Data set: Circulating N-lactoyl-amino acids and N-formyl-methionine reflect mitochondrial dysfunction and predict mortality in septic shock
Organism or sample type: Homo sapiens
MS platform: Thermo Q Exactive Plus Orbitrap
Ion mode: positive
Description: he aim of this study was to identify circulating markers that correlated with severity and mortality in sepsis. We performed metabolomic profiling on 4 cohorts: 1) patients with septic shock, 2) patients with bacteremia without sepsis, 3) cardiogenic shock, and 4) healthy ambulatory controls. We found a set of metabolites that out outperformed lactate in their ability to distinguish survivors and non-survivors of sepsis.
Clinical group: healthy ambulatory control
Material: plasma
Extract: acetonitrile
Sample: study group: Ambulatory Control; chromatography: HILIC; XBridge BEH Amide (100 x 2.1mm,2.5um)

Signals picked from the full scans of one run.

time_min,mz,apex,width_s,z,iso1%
9.04,124.039,4.4e4,54,-,-
9.04,565.927,4.2e4,90,-,-
9.04,116.082,3.6e4,276,-,-
9.04,387.978,3.4e4,66,-,-
9.06,235.093,9.2e5,77,1,10
9.06,389.973,4.9e5,80,-,-
9.06,214.032,1.9e5,110,-,-
9.06,383.965,1.5e5,65,1,12
9.06,363.036,9.4e4,57,-,-
9.06,509.932,6.6e4,92,-,-
9.06,467.951,4.6e4,74,-,-
9.06,87.046,4.2e4,21,-,-
9.06,393.057,3.3e4,71,-,-
9.06,660.082,2.8e4,53,-,-
9.06,735.979,2.8e4,53,-,-
9.06,466.971,2.8e4,88,-,-
9.12,445.969,5.6e4,78,-,-
9.12,788.989,3.6e4,44,-,-
9.12,205.082,2.8e4,79,-,-
9.16,124.039,4.2e4,17,-,-
9.16,106.050,3.0e4,98,-,-
9.19,315.095,7.7e4,52,-,-
9.19,315.105,3.7e4,69,-,-
9.21,154.061,4.6e4,60,-,-
9.21,423.986,4.4e4,55,-,-
9.21,247.093,2.8e4,51,-,-
9.23,487.950,1.4e5,71,1,17
9.23,315.061,1.1e5,56,-,-
9.23,390.976,5.6e4,65,-,-
9.23,206.152,3.4e4,18,-,-
9.25,315.099,9.8e4,60,-,-
9.25,734.975,7.2e4,47,-,-
9.25,332.057,5.0e4,46,-,-
9.25,315.055,3.8e4,56,-,-
9.27,87.046,3.8e4,28,-,-
9.27,333.051,3.4e4,57,-,-
9.31,89.035,1.4e5,406,-,-
9.33,128.954,5.8e5,18,-,-
9.33,104.071,4.2e5,409,1,6
9.55,103.123,3.3e4,54,-,-
